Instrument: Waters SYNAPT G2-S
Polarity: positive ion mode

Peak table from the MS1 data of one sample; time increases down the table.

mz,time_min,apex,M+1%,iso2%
715.484,12.55,4.1e2,-,-
827.707,12.55,3.8e2,-,-
826.629,12.57,8.9e2,-,-
667.454,12.57,5.6e2,-,-
670.566,12.57,5.1e2,-,-
215.126,12.57,4.7e2,-,-
743.618,12.57,4.3e2,-,-
820.565,12.57,4.1e2,-,-
816.659,12.58,6.5e2,-,-
544.461,12.58,5.0e2,-,-
774.540,12.58,4.1e2,-,-
686.555,12.58,3.8e2,-,-
781.591,12.60,4.4e2,-,-
627.431,12.60,4.2e2,-,-
726.533,12.62,7.5e2,-,-
804.645,12.63,8.6e2,-,-
832.240,12.63,4.7e2,-,-
693.529,12.63,4.2e2,-,-
856.722,12.63,3.9e2,-,-
817.666,12.66,2.4e3,-,-
815.651,12.66,1.4e3,23,-
689.479,12.66,1.2e3,40,-
794.720,12.66,9.8e2,-,-
801.691,12.66,9.3e2,-,-
820.737,12.66,8.6e2,-,-
654.602,12.66,8.6e2,47,-
774.545,12.66,8.0e2,40,-
523.471,12.66,8.0e2,-,-
577.334,12.66,7.7e2,-,-
827.649,12.66,7.4e2,-,-
919.701,12.66,6.8e2,-,-
813.634,12.66,6.4e2,-,-
817.592,12.66,6.3e2,-,-
621.360,12.66,6.2e2,-,-
510.326,12.66,5.6e2,-,-
870.658,12.66,5.5e2,-,-
891.668,12.66,5.4e2,81,-
488.393,12.66,5.3e2,-,-
856.687,12.66,5.0e2,-,-
920.721,12.66,4.9e2,-,-
740.671,12.66,4.8e2,-,-
788.621,12.66,4.8e2,-,-
848.768,12.66,4.6e2,-,-
552.633,12.66,4.5e2,-,-
773.609,12.66,4.2e2,-,-
783.725,12.66,4.2e2,-,-
638.389,12.66,4.1e2,-,-
788.583,12.66,4.0e2,58,-
835.755,12.66,4.0e2,-,-
829.668,12.68,1.2e3,-,-
684.576,12.68,4.3e2,-,-
733.531,12.68,4.3e2,-,-
694.537,12.68,4.1e2,-,-
771.557,12.68,4.1e2,-,-
780.591,12.70,9.2e2,62,-
539.355,12.70,4.9e2,-,-
814.596,12.70,4.5e2,-,-
832.688,12.70,4.5e2,-,-
816.603,12.70,4.4e2,-,-
577.450,12.70,3.8e2,-,-
621.456,12.71,4.7e2,-,-
561.360,12.71,4.4e2,-,-
898.791,12.71,4.3e2,-,-
814.643,12.71,3.8e2,-,-
876.711,12.73,5.0e2,-,-
806.718,12.73,4.6e2,-,-
442.299,12.73,4.3e2,-,-
672.535,12.73,4.2e2,-,-
1096.848,12.73,4.0e2,66,-
768.706,12.75,7.7e2,-,-
719.532,12.75,5.4e2,-,-
842.664,12.75,5.4e2,-,-
482.404,12.75,4.0e2,-,-
638.487,12.77,4.9e2,-,-
856.722,12.77,4.9e2,-,-
133.064,12.77,4.3e2,-,-
512.415,12.77,4.3e2,-,-
1084.808,12.78,4.9e2,-,-
774.535,12.78,4.5e2,-,-
1014.763,12.78,4.4e2,-,-
691.499,12.78,3.7e2,-,-
230.248,12.80,1.5e3,-,-
715.488,12.80,5.1e2,-,-
705.533,12.80,4.8e2,-,-
792.596,12.80,4.8e2,-,-
337.104,12.80,4.3e2,-,-
801.699,12.82,9.3e2,53,-
864.676,12.82,6.0e2,-,-
839.657,12.82,4.4e2,-,-
526.431,12.82,4.2e2,-,-
899.782,12.82,4.1e2,-,-
273.167,12.82,4.0e2,-,-
354.284,12.82,4.0e2,-,-
732.509,12.83,1.1e3,-,-
761.565,12.83,5.7e2,-,-
844.686,12.83,5.3e2,-,-
538.367,12.83,4.5e2,-,-
787.632,12.83,3.8e2,-,-
429.239,12.85,1.1e3,-,-
705.504,12.85,9.3e2,-,-
473.306,12.85,6.6e2,-,-
675.516,12.85,5.3e2,-,-
731.522,12.85,5.0e2,-,-
970.731,12.85,4.5e2,-,-
787.606,12.85,4.2e2,-,-
1040.781,12.87,9.8e2,63,-
719.519,12.87,8.3e2,-,-
775.620,12.87,5.4e2,-,-
577.440,12.87,4.7e2,-,-
718.517,12.87,4.5e2,-,-
1014.768,12.87,3.9e2,-,-
841.670,12.89,8.5e2,61,-
919.713,12.89,7.1e2,-,-
830.670,12.89,6.7e2,59,-
761.604,12.89,5.1e2,-,-
814.591,12.89,4.5e2,-,-
762.570,12.89,4.0e2,-,-
827.707,12.89,4.0e2,-,-
813.601,12.89,3.9e2,-,-
898.777,12.90,8.2e2,-,-
970.741,12.90,7.5e2,56,-
689.487,12.90,5.4e2,53,-
827.637,12.90,5.2e2,-,-
870.738,12.90,4.9e2,-,-
813.591,12.90,4.8e2,-,-
831.657,12.90,4.2e2,-,-
917.696,12.90,4.2e2,-,-
813.692,12.90,4.1e2,-,-
745.596,12.90,4.0e2,57,-
877.651,12.90,4.0e2,-,-
858.701,12.90,3.9e2,-,-
745.539,12.90,3.9e2,-,-
893.702,12.90,3.8e2,-,-
649.479,12.93,1.1e3,43,-
801.692,12.93,1.0e3,-,-
808.741,12.93,9.4e2,-,-
822.752,12.93,9.3e2,65,-
171.149,12.93,8.8e2,-,-
816.588,12.93,7.9e2,-,-
782.726,12.93,7.9e2,-,-
794.722,12.93,7.8e2,-,-
551.501,12.93,5.2e2,-,-
733.513,12.93,5.1e2,-,-
489.213,12.93,5.0e2,-,-
790.635,12.93,5.0e2,55,-
787.620,12.93,4.8e2,-,-
572.485,12.93,4.6e2,-,-
998.764,12.93,3.9e2,-,-
151.097,12.93,3.9e2,-,-
351.100,12.93,3.8e2,-,-
761.573,12.95,8.3e2,-,-
489.286,12.95,7.7e2,-,-
776.534,12.95,7.1e2,-,-
747.550,12.95,6.4e2,-,-
834.750,12.95,6.2e2,-,-
776.629,12.95,5.0e2,-,-
703.544,12.95,4.8e2,-,-
787.584,12.95,4.7e2,-,-
811.580,12.95,4.4e2,72,-
720.530,12.95,3.9e2,-,-
717.504,12.97,9.1e2,-,-
782.602,12.97,8.2e2,-,-
638.484,12.97,5.4e2,-,-
804.657,12.97,5.4e2,-,-
701.528,12.97,4.9e2,-,-
822.758,12.97,4.9e2,-,-
696.579,12.97,4.5e2,-,-
809.568,12.97,4.1e2,-,-
640.586,12.97,3.8e2,-,-
702.534,12.98,4.2e2,-,-
820.660,12.98,4.1e2,-,-
583.406,12.98,3.8e2,-,-
996.756,13.00,1.6e3,74,-
926.712,13.00,1.0e3,46,-
504.436,13.00,6.0e2,-,-
882.684,13.00,5.8e2,37,-
845.685,13.00,5.2e2,-,-
952.729,13.02,1.6e3,54,18
520.411,13.02,7.2e2,-,-
726.538,13.02,6.7e2,-,-
908.692,13.02,4.9e2,-,-
633.503,13.02,4.8e2,-,-
715.484,13.02,4.1e2,-,-
628.546,13.02,3.8e2,55,-
792.589,13.03,6.2e3,52,9
355.284,13.03,4.6e3,26,-
383.315,13.03,2.6e3,-,-
818.605,13.03,1.7e3,71,-
1091.806,13.03,1.1e3,-,-
908.704,13.03,6.4e2,61,-
577.336,13.03,5.7e2,-,-
187.144,13.03,5.4e2,-,-
522.596,13.05,1.2e3,37,-
131.063,13.05,1.2e3,-,-
240.232,13.05,6.9e2,-,-
379.193,13.05,4.9e2,-,-
148.087,13.05,4.0e2,-,-
489.290,13.05,3.8e2,-,-
255.219,13.07,3.6e3,-,-
124.087,13.07,1.6e3,-,-
